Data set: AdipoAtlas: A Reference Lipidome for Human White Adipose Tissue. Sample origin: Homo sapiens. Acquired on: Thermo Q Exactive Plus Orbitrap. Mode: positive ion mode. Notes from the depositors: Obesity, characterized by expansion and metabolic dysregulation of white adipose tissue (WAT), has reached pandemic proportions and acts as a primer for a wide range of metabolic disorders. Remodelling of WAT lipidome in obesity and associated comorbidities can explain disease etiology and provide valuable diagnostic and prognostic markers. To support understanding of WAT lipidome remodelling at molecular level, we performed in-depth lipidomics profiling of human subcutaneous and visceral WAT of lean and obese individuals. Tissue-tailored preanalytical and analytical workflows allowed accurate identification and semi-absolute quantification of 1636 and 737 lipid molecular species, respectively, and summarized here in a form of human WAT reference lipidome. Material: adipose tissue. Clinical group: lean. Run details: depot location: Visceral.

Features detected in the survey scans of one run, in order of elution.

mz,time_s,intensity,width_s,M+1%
490.385,54,4.1e5,9,-
233.150,55,6.1e5,8,-
271.227,55,5.8e5,11,-
329.243,55,4.9e5,6,-
181.107,55,4.7e5,10,-
868.599,55,4.4e5,5,-
726.572,55,3.8e5,6,-
678.479,55,2.9e6,6,36
293.091,55,1.9e6,10,-
166.094,55,1.7e6,25,-
731.534,55,1.6e6,7,-
738.430,55,1.2e6,7,45
289.293,55,8.7e5,12,-
316.154,55,8.2e5,11,-
330.212,55,7.9e5,12,-
759.566,55,7.1e5,5,-
630.443,55,6.3e5,7,-
438.808,55,6.0e5,13,-
602.411,55,5.7e5,8,-
616.490,55,4.3e5,5,-
673.529,55,4.2e5,5,-
328.233,55,3.6e5,5,-
325.237,55,3.0e5,4,-
426.233,55,2.9e5,4,-
501.274,55,2.9e5,7,-
239.157,56,6.7e5,5,-
355.196,56,4.8e5,7,-
359.185,56,8.1e5,6,-
454.356,56,6.1e5,9,-
425.334,56,3.8e5,5,-
468.371,56,3.7e5,8,-
349.214,57,1.4e6,12,-
758.562,57,1.3e6,6,-
544.297,57,8.2e5,16,-
447.348,57,5.4e5,7,48
583.429,57,4.7e5,6,-
184.057,57,4.1e5,6,-
500.395,57,4.1e5,4,-
732.537,57,4.1e5,3,-
465.330,57,4.0e5,6,-
